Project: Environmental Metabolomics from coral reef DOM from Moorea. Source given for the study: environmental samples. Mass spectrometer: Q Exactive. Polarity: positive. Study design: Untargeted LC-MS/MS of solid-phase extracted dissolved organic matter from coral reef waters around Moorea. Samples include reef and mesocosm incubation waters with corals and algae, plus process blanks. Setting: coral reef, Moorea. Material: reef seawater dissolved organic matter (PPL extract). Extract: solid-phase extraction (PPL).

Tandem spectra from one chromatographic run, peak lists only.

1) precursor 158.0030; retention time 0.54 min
peaks = [(78.9972,8),(97.0077,43),(106.9920,41),(125.0026,100)]

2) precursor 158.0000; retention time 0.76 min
peaks = [(78.9972,8),(84.9598,11),(97.0076,44),(106.9920,42),(125.0025,100)]

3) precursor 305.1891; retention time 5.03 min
peaks = [(84.0809,38),(132.0841,100),(305.1883,12)]

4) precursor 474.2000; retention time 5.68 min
peaks = [(86.0966,86),(117.0548,99),(171.1202,100),(319.1183,65),(361.1281,94),(365.1232,68),(379.1390,80),(407.1291,88),(425.1387,73),(439.1529,78)]

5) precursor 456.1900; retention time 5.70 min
peaks = [(86.0965,45),(144.0655,100),(343.1173,53),(343.1541,51),(361.1275,59),(375.1442,58),(389.1180,55),(407.1286,62),(421.1417,83),(439.1528,50)]

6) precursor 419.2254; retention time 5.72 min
peaks = [(81.0700,4),(84.0810,4),(86.0967,5),(95.0492,4),(109.0649,4),(147.0806,4),(359.1528,4),(387.1493,5),(401.1588,5),(419.2221,100)]

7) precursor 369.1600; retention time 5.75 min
peaks = [(173.0963,63),(203.1068,72),(231.1016,100),(245.1173,70),(259.1328,62),(273.1122,83),(291.1225,93),(319.1176,69),(337.1339,61),(351.1446,61)]

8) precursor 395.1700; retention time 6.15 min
peaks = [(215.1063,75),(239.1072,59),(257.1176,81),(271.1332,76),(285.1122,62),(299.1277,77),(317.1386,96),(345.1338,89),(363.1531,100),(377.1576,95)]

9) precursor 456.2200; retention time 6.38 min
peaks = [(117.0547,83),(329.1387,80),(343.1542,85),(361.1273,98),(361.1655,80),(389.1159,77),(389.1658,78),(407.1254,94),(421.1463,91),(421.1965,100)]

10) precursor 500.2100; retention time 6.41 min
peaks = [(86.0966,70),(327.1228,76),(345.1334,86),(359.1490,71),(373.1268,81),(387.1403,98),(405.1551,93),(433.1440,98),(451.1581,100),(465.1696,85)]

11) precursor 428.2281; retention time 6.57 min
peaks = [(197.0806,79),(301.1068,61),(319.1171,52),(333.1329,79),(361.1275,81),(365.1588,50),(379.1367,99),(393.1535,88),(411.1628,57),(428.2316,100)]

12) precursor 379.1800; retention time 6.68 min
peaks = [(117.0547,55),(173.0961,37),(241.1225,44),(259.1323,38),(283.1328,42),(301.1435,53),(335.2521,62),(347.1511,36),(361.1648,42),(379.1749,100)]

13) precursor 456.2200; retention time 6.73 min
peaks = [(117.0546,100),(329.1383,73),(343.1541,93),(361.1277,86),(361.1655,77),(389.1630,90),(407.1320,58),(407.1785,81),(421.1454,60),(421.1934,91)]

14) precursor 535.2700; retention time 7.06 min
peaks = [(84.0811,12),(86.0965,14),(95.0492,10),(109.0649,15),(119.0856,11),(120.0809,13),(121.0648,10),(249.1238,15),(288.1626,11),(535.2746,100)]

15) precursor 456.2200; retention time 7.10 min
peaks = [(89.0598,71),(129.0911,93),(301.1432,63),(329.1385,86),(343.1545,75),(347.1491,62),(361.1656,93),(389.1626,89),(407.1761,100),(421.1899,72)]

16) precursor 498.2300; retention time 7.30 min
peaks = [(311.1275,55),(325.1437,52),(343.1540,52),(371.1493,53),(385.1654,45),(403.1805,53),(431.1709,100),(447.3467,45),(449.1883,67),(463.2014,70)]

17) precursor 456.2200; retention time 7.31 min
peaks = [(88.0217,100),(101.0598,68),(283.1330,51),(301.1434,52),(329.1384,59),(343.1544,49),(361.1649,81),(389.1598,80),(407.1758,84),(421.1890,61)]

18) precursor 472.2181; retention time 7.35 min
peaks = [(285.1135,27),(299.1291,24),(345.1348,39),(359.1506,26),(363.1455,27),(377.1614,38),(405.1522,37),(423.1657,47),(437.1783,31),(472.2246,100)]

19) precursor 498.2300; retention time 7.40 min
peaks = [(311.1275,58),(343.1547,62),(353.1383,57),(371.1486,87),(385.1646,85),(389.1607,56),(403.1794,100),(431.1713,97),(449.1868,91),(463.1960,74)]

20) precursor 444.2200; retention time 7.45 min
peaks = [(271.1330,51),(299.1276,58),(317.1384,72),(331.1544,56),(335.1493,58),(349.1650,71),(377.1611,100),(395.1319,62),(395.1709,90),(409.1880,61)]

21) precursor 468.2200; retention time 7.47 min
peaks = [(313.1432,60),(327.1596,56),(355.1542,75),(359.1490,55),(373.1646,100),(391.1785,54),(401.1583,90),(419.1750,89),(433.1834,87),(451.1977,67)]

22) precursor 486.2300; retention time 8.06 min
peaks = [(135.0807,52),(299.1278,68),(327.1225,56),(331.1549,55),(359.1490,87),(377.1611,72),(387.1439,59),(391.1768,67),(419.1678,77),(437.1831,100)]

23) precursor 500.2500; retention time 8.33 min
peaks = [(117.0548,72),(313.1435,66),(345.1331,61),(373.1651,87),(391.1324,58),(401.1597,64),(405.1953,64),(433.1865,92),(451.2065,100),(500.2458,63)]

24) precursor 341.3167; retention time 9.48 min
peaks = [(81.0701,9),(93.0700,6),(95.0857,6),(107.0857,5),(121.1013,6),(126.0915,6),(133.1014,5),(280.2633,10),(298.2737,10),(341.3168,100)]

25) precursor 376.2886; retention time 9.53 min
peaks = [(81.0702,100),(93.0700,80),(95.0856,99),(99.0442,82),(105.0700,76),(107.0857,100),(109.1014,96),(119.0856,91),(278.2471,99),(299.2581,84)]

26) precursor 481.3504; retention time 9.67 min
peaks = [(81.0700,14),(89.0600,14),(93.0700,11),(95.0856,15),(105.0699,10),(107.0858,11),(109.1013,11),(119.0859,11),(133.1015,10),(481.3518,100)]

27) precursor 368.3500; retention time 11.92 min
peaks = [(90.9768,5),(118.0864,100),(286.0884,8),(350.2863,5)]

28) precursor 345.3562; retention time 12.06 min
peaks = [(75.0637,100),(85.1013,19),(251.7699,8),(295.2336,9)]

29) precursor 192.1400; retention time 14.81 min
peaks = [(100.0757,9),(119.0493,100),(128.0194,3),(146.0602,3),(174.9529,7),(192.1384,93)]
